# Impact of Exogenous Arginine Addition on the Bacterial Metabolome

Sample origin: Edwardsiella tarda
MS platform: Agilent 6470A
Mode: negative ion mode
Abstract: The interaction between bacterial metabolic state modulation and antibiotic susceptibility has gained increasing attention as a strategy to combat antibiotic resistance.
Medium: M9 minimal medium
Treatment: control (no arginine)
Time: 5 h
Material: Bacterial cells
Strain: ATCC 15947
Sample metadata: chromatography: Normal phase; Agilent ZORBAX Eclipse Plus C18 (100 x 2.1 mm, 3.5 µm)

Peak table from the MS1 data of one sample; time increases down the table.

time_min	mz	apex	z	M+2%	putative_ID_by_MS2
9.53	410.239	1.0e7	-	-
9.53	622.335	9.4e6	1	-	C29H53NO11P-
9.53	523.267	9.1e6	1	-
9.54	495.273	1.1e9	1	5
9.54	592.325	1.6e8	1	7
9.54	578.309	1.5e8	1	6	C27H49NO10P-
9.54	506.288	1.3e8	1	5
9.54	339.199	7.6e7	1	4
9.54	606.304	5.3e7	1	-
9.54	577.325	5.3e7	-	-
9.54	638.332	5.0e7	1	8	C29H53NO12P-
9.54	576.293	4.6e7	1	-
9.54	337.205	4.4e7	1	-	C16H33O5S-
9.54	108.813	2.7e7	-	-
9.54	624.315	2.4e7	1	8
9.54	604.289	2.0e7	1	-
9.54	574.278	1.6e7	-	-
9.54	548.298	1.3e7	1	-
9.54	123.818	1.2e7	-	-
9.54	480.273	1.0e7	-	-
9.54	478.257	9.0e6	-	-
9.54	654.326	8.9e6	1	27
9.55	492.273	3.2e8	1	4	C23H43NO8P-
9.55	546.283	9.5e6	1	-
9.56	931.533	2.6e7	1	18
9.56	928.533	1.0e7	1	-
9.56	437.984	7.5e6	-	-
9.57	478.293	3.5e8	1	4
9.58	435.266	3.7e8	-	-
9.58	914.555	2.7e7	1	15
9.58	281.248	7.3e6	1	-
9.60	267.233	8.2e8	1	-
9.60	535.176	3.0e7	1	10
9.61	108.815	4.1e7	-	-
9.61	509.288	2.2e7	1	-
9.61	381.230	9.1e6	1	-
9.62	435.252	9.1e9	1	4	C21H40O7P-
9.62	871.513	4.5e8	1	14	C42H81O14P2-
9.62	108.813	9.6e7	-	-
9.62	893.494	2.7e7	1	17
